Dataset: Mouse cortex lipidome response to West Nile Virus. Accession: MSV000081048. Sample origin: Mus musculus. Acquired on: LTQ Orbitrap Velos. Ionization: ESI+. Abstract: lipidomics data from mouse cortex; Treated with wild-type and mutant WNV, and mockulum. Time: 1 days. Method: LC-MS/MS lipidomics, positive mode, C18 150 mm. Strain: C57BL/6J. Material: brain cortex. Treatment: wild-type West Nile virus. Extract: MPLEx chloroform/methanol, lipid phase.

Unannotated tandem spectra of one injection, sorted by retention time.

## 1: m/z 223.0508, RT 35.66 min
143.0309 18
159.0090 75
205.1726 100
206.8785 9

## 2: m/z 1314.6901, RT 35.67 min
265.0790 25
279.2789 27
292.2521 25
294.2344 22
366.2561 30
573.3895 20
701.3461 21
833.5131 32
849.2225 43
852.7488 20
882.7732 50
892.6718 57
895.9893 26
984.0262 34
1004.0984 18
1054.0951 73
1074.0271 34
1096.9429 20
1139.5383 88
1146.7849 38
1149.4194 19
1182.2928 79
1217.9457 19
1229.8765 39
1244.8926 34
1250.8979 21
1254.2961 28
1255.8564 89
1264.3685 100
1270.9707 36
1277.9280 40
1278.7220 36
1281.8988 41
1286.8152 67
1296.6932 25
1309.4479 18

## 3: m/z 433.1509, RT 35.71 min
147.1063 3
159.0029 2
215.1548 7
223.0127 7
244.9038 15
279.0290 31
320.9526 24
335.2210 2
377.0598 100
433.1461 65

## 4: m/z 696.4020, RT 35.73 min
174.0578 8
296.0539 100
346.7624 10
355.3655 30
440.2771 47
447.8842 10
489.0511 36
531.6073 16
555.5288 32
571.4888 14
598.4264 41
612.4095 26
621.2821 51
623.4315 66
626.0076 74
663.3095 10
681.3331 25
689.8755 21

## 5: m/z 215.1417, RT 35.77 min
52.0281 16
57.0756 28
100.1070 12
154.9547 29
157.1408 20
159.0796 100
173.2248 49
210.0799 12

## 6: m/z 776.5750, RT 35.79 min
184.0541 18
334.7902 7
352.2421 5
378.4436 9
384.1144 8
393.0644 2
406.2426 11
413.3822 5
418.0168 3
437.2310 23
522.9050 9
542.2635 3
552.4519 9
592.3732 4
643.4117 27
653.5404 14
678.4071 5
687.1357 4
690.8075 9
705.0737 5
711.2527 5
732.2477 8
741.6469 6
743.7654 6
751.3441 7
758.6414 100
764.0687 8

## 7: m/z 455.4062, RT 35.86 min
95.0855 3
111.1164 3
141.0683 2
143.0854 6
147.0201 3
159.0798 5
160.0834 6
161.0874 3
175.0150 6
176.0185 5
177.0186 4
223.0514 100
224.0546 99
225.0569 85
226.0594 3
233.0828 5
241.0626 21
242.0652 27
243.0671 21
279.1136 6
280.1187 4
281.1194 9
297.1237 2
299.1303 6
397.0559 4
398.0621 18
399.0646 78
400.0680 3
437.3380 2

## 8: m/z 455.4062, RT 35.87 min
205.7830 5
223.0603 12
224.0595 13
224.9143 9
241.9634 3
281.0912 3
299.1688 2
398.1309 23
398.9963 100
400.1242 4

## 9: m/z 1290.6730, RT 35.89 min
689.9445 14
782.3921 22
790.7034 23
794.5542 4
829.2671 12
848.8606 38
856.6907 27
911.5735 4
930.1848 8
944.1112 7
947.8480 29
954.7229 7
962.9161 7
969.6794 5
978.9639 6
981.0437 4
993.3442 5
1006.6483 12
1035.7059 15
1093.6753 19
1134.2842 11
1142.0933 25
1149.6309 13
1205.4948 100
1209.0437 17
1217.6357 11
1228.5223 9
1230.6868 11
1232.9716 15
1234.1318 28
1248.9823 19
1253.6329 7
1254.5199 6
1261.2240 17
1267.7224 52
1272.9966 6

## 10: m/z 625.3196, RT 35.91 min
127.0411 5
135.0406 3
176.0913 3
179.1093 3
207.9661 5
217.2566 10
242.2335 5
277.0508 5
281.2925 6
298.2102 5
337.2639 23
338.1759 5
372.3477 4
378.0829 4
380.2194 15
434.2927 8
435.3195 17
436.3002 11
437.2261 13
456.9283 9
483.4573 8
485.5863 6
487.3826 5
510.2291 3
511.3438 4
512.2955 10
513.2827 30
526.0027 6
540.3558 4
567.1946 3
568.4511 42
569.2741 100
570.0193 10
607.5344 12
611.7881 5
621.0571 5

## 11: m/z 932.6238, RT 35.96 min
248.0270 9
252.8960 10
287.0886 23
320.1562 10
388.1989 10
390.1361 10
493.1407 14
560.0640 11
591.3055 9
602.6505 11
621.4764 86
625.2784 11
669.4775 14
791.5216 31
809.6423 14
822.5385 11
824.7292 21
831.6595 15
836.7302 11
844.5906 9
845.5823 31
846.8220 37
847.6968 40
848.5836 46
853.7292 9
857.8929 12
859.4957 30
862.6307 32
869.4701 18
871.1748 25
872.5721 25
874.6095 23
875.7374 14
900.5374 10
914.2736 20
932.6224 100

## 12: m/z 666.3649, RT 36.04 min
215.1424 4
223.0512 4
271.2050 7
279.1138 10
335.1760 11
433.1524 6
453.1211 8
509.1843 41
565.2459 13
621.3091 100

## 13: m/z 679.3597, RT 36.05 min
227.1704 25
253.1159 8
265.1739 20
269.1180 16
273.7772 20
292.3446 25
297.2242 15
299.8463 6
314.1001 24
325.8309 5
336.3450 8
377.8719 7
384.1360 8
401.3117 5
409.8721 26
418.1948 8
423.3003 22
431.0025 10
435.1321 6
453.4468 8
469.2879 11
473.9154 24
475.3801 6
494.6947 37
505.2295 19
537.1503 4
552.2510 7
589.3074 19
594.4633 18
618.6349 23
621.3091 17
635.0184 8
652.2877 31
661.5477 100
662.5621 37

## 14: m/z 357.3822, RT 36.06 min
115.0294 23
133.0164 28
192.1261 2
227.1599 6
245.2096 100
269.0638 4
271.9940 3
273.1049 2
277.2028 2
299.1244 5
312.2480 14
321.1650 2
325.2063 2
339.1997 9
340.2006 9

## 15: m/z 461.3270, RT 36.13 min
170.1112 2
206.0630 6
208.0305 9
322.3008 35
360.2232 9
378.2438 25
443.3193 72
444.2946 100
445.3236 3
461.3253 29

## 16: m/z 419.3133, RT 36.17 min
85.0890 6
113.0775 3
127.1047 23
141.1560 4
147.0787 4
148.0298 5
217.2319 6
223.0826 4
224.2043 4
228.9126 4
229.9318 7
231.0745 5
235.1151 3
255.3186 3
261.1145 5
265.2369 3
273.2227 4
275.1066 34
279.1389 10
280.1178 12
281.1011 23
289.0852 5
293.1575 23
307.0951 17
334.0339 3
336.3160 3
337.2140 7
361.3288 3
362.1038 10
363.1233 50
374.2967 4
376.2697 3
391.2947 3
401.4212 20
402.3327 6
419.3109 100

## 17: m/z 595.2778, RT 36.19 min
239.2101 26
312.2153 3
313.2192 3
321.9676 18
371.1072 3
523.5366 8
539.1898 47
549.6126 5
576.5603 9
578.1339 100

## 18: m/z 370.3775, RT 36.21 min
112.9747 4
124.9285 10
149.0443 7
154.0317 4
156.1729 5
156.9448 10
161.1189 4
175.1903 5
186.1643 7
194.0653 11
195.0215 8
232.1114 5
254.1764 12
256.2856 5
263.2128 5
267.0177 13
272.9635 8
281.0576 4
282.1131 15
283.2326 7
284.9229 16
287.0263 8
292.2084 6
294.9809 15
311.8993 7
313.2827 12
325.1871 34
327.0796 10
328.0647 37
329.0048 48
334.0531 5
334.6653 7
342.0986 10
352.2506 100
353.2789 40
355.2311 10

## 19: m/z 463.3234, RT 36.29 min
170.0926 3
208.0343 5
210.0984 5
322.3225 30
323.2907 10
324.4023 2
361.3220 2
362.2151 7
378.3773 3
379.3376 7
380.2675 23
444.3811 25
445.3234 100
446.3358 88
447.3709 3
463.3273 33

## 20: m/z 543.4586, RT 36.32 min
142.9830 3
223.0765 2
261.2534 2
279.1309 5
285.1833 3
292.0744 2
381.4352 3
391.2925 2
429.3012 2
431.1259 5
432.2094 3
442.1836 2
445.1346 3
453.5023 5
458.0629 12
460.9406 2
477.1416 3
480.2296 6
483.3479 5
485.3469 6
487.0222 9
496.3528 2
497.2922 2
498.3573 5
499.3863 4
500.2882 2
507.4541 3
508.4277 8
525.4805 100
526.3941 34
527.1161 2

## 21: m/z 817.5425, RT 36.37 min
219.1427 10
576.2773 93
631.1597 4
632.3333 100
676.5829 6
687.7360 5
688.3792 15
689.0106 2
722.6255 3
732.8776 2
759.4985 2
781.6135 6
799.0179 3
799.6654 8

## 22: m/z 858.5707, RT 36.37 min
110.0209 4
120.9658 19
184.0728 48
207.9974 100
443.2512 3
651.5325 17
673.5143 38
771.4871 9

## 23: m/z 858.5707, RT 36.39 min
184.0562 3
207.9459 16
466.4337 2
500.4416 4
574.2531 8
651.6107 30
673.6262 100
674.8483 3
683.5475 2
691.3842 3
760.7715 14
771.6200 41
776.8051 2
782.7081 3
799.7498 4
800.5359 2
822.7557 4
840.7485 17
841.5675 3
850.6351 2
858.5809 19

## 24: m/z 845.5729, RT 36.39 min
106.8813 3
136.9999 3
146.9812 4
148.9293 4
163.1114 16
184.0724 17
213.0368 3
219.1736 100
223.7785 3
226.2527 3
238.0325 4
250.1290 3
362.2279 4
390.3427 3
446.8834 3
457.2863 3
509.1728 4
662.4803 7
675.7299 3
704.4860 8
706.7887 3

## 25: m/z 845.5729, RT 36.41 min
219.2109 17
427.4471 3
459.3559 3
487.7517 3
538.2653 5
540.1244 4
552.1218 5
574.8441 4
576.2236 100
579.8600 3
583.6032 4
625.4410 3
632.3060 46
633.7160 4
659.9025 5
660.7449 9
662.7045 4
671.5067 3
686.4674 6
688.3295 5
704.7606 9
705.5518 3
721.5280 20
722.5431 4
743.5341 3
759.5885 10
784.2136 3
786.4127 81
787.5822 5
789.3818 6
802.5121 18
803.5958 4
813.4996 5
817.7770 3
827.5583 40
828.4193 10

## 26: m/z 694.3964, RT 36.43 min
164.9958 12
211.2645 8
227.2729 8
250.1027 8
296.1652 9
297.2706 11
308.0540 14
320.1512 8
337.2425 8
341.2629 9
344.9593 13
353.2314 36
354.2091 16
354.8669 28
362.2021 22
396.7455 10
411.0333 18
424.3163 30
437.0010 28
505.4958 53
509.4771 21
524.9594 8
526.8146 19
545.4196 21
570.6347 10
609.0605 23
633.7720 11
635.9586 11
637.4294 35
638.4136 100
650.2697 44
653.8122 29
675.6282 14
677.4289 7
685.3273 16
687.6142 28

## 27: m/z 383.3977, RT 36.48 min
138.8984 6
149.0366 17
159.0162 9
175.1365 7
197.0938 12
211.1389 8
243.2595 12
245.2051 11
247.2079 15
287.9534 3
311.2219 17
321.1478 11
323.3051 28
325.1768 6
327.0901 9
328.1180 15
338.7686 13
342.3479 23
355.0056 17
363.1921 8
365.4057 100

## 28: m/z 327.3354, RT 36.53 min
91.8608 4
95.0856 6
98.9839 100
105.0334 5
128.9532 8
152.0616 8
153.0693 33
154.0714 4
158.8910 3
164.9199 13
171.0796 8
172.1240 3
174.9919 7
183.0485 3
215.0248 8
215.0691 7
224.9766 6
228.0914 7
229.0991 13
231.9208 3
233.0353 60
234.0389 6
251.0459 25
252.8514 4
283.9023 4
309.0652 6
310.3071 6

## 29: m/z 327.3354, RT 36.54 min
95.1091 2
156.0815 3
175.0891 12
185.0816 3
197.0945 6
207.1634 4
213.0006 7
233.2137 3
235.2007 11
249.9130 3
250.9996 100
253.2464 7
255.1781 3
257.1477 3
263.1996 3
264.2406 3
266.9645 22
268.1164 4
271.2506 3
281.2652 9
309.2911 25

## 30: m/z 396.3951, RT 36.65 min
111.1356 6
125.1550 24
126.1567 4
139.0840 4
158.9420 29
171.9769 6
221.1601 16
223.0779 100
228.1680 9
234.1880 2
241.0151 22
242.1595 6
308.1596 10
311.0790 65
313.3246 4
337.9566 18
341.2748 8
342.3995 12
351.2990 8
353.1053 16
354.1853 32
364.2510 5
378.3702 70

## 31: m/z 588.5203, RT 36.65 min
92.0572 5
114.0066 5
128.9531 16
188.7807 5
208.0064 5
231.0005 5
280.0573 5
301.9960 6
363.3228 10
368.7853 5
381.3349 21
399.3452 50
435.3794 22
438.2636 5
448.2557 5
453.3917 100
468.1555 6
470.3976 5
525.4510 9

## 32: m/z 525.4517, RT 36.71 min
381.3005 12
435.4343 10
453.3638 100
453.9685 4
507.4033 39

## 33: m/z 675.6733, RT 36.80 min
184.0990 12
206.2031 17
211.1855 7
255.2314 9
289.2515 16
299.2524 12
329.2433 18
335.2752 24
343.1135 7
391.2651 15
404.3391 6
405.2935 14
408.1613 15
413.2545 20
427.5195 14
428.2125 8
429.2625 7
467.4225 10
481.3537 9
491.3495 7
524.1975 52
569.9053 12
570.5634 13
577.6381 22
583.1951 7
589.0367 15
590.1971 16
591.2432 15
606.9716 9
615.4163 39
617.4654 18
620.4276 6
639.4832 21
643.2935 12
655.2307 9
657.5065 100

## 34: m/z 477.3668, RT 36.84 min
168.1870 4
181.1156 4
207.0319 3
208.1016 7
209.0135 4
211.1549 8
213.9314 4
234.0553 6
235.0148 8
256.1883 3
280.2140 3
300.9923 4
336.3690 25
337.1147 10
338.8894 7
341.4188 9
375.1658 4
376.3789 12
381.1991 4
385.2047 4
394.3591 19
395.3165 3
395.9424 4
406.3227 9
407.3565 6
414.7690 4
417.3266 4
419.3690 7
432.2773 10
433.3075 4
435.8166 5
445.3985 49
446.3892 7
459.2696 100
460.3069 95
461.3608 24

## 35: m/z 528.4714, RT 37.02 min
123.9555 4
159.0888 6
185.0318 6
187.1438 5
299.2742 5
300.2039 4
311.2840 11
341.2747 6
343.3520 5
353.3512 9
381.2853 14
387.3401 5
395.3815 9
396.0829 4
398.6632 5
423.4496 7
425.0431 7
439.9607 6
443.1692 12
447.3835 9
451.3269 5
455.4186 10
456.4943 17
465.4531 40
466.7097 5
468.3669 10
470.4873 26
472.2780 8
483.3576 52
484.0529 8
485.6610 4
510.2982 49
511.4144 100
512.4120 9
513.4778 7
522.5453 5

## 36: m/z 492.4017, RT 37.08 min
270.2160 99
271.1987 3
292.2283 5
393.2351 3
403.1440 2
410.3201 2
447.3498 100
448.1377 4
456.3998 2
460.1822 2
473.7641 3
474.4019 10

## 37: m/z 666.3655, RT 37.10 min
215.1425 3
223.0512 5
271.2050 7
279.1138 10
335.1759 10
433.1527 7
453.1212 8
509.1843 39
565.2465 12
621.3093 100

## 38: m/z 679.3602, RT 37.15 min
138.8193 10
211.1507 27
271.0176 11
272.9661 10
294.7808 13
298.1263 61
309.2053 18
315.7790 9
320.1928 14
322.0079 15
323.2973 11
329.8778 10
341.2587 23
387.8888 13
407.0015 27
411.2114 15
431.1814 23
443.2393 14
473.3034 15
476.1644 19
494.8517 29
499.3729 44
535.5391 14
581.6678 22
582.3826 9
593.8853 36
616.5284 31
618.3464 25
619.4691 40
622.4233 33
646.4874 28
648.4774 16
659.2482 20
660.7594 32
661.4670 100
662.4728 73

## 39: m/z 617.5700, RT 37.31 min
194.1134 33
195.0736 15
233.1624 22
234.0920 10
255.1730 16
261.2915 21
268.9980 13
279.2447 21
289.2523 20
295.0598 12
307.1813 11
327.3054 15
334.2609 21
335.2252 39
356.1984 30
361.1804 13
385.2709 13
401.2809 25
469.3805 10
487.2779 17
509.5363 44
521.3289 11
531.0471 9
534.0635 13
537.0343 12
555.5522 11
557.7458 16
558.3613 21
559.6909 14
561.2673 9
571.5540 19
572.3063 14
573.6241 9
599.3694 100
600.3906 17
606.2229 28

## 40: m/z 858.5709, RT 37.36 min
91.0544 2
95.0853 3
110.0209 5
120.9657 19
145.1013 2
184.0729 21
207.9974 100
443.2553 3
509.2032 21
531.1801 5
549.1929 5
651.5333 14
673.5146 37
675.4495 2
691.5258 3
760.4248 10
771.4872 5
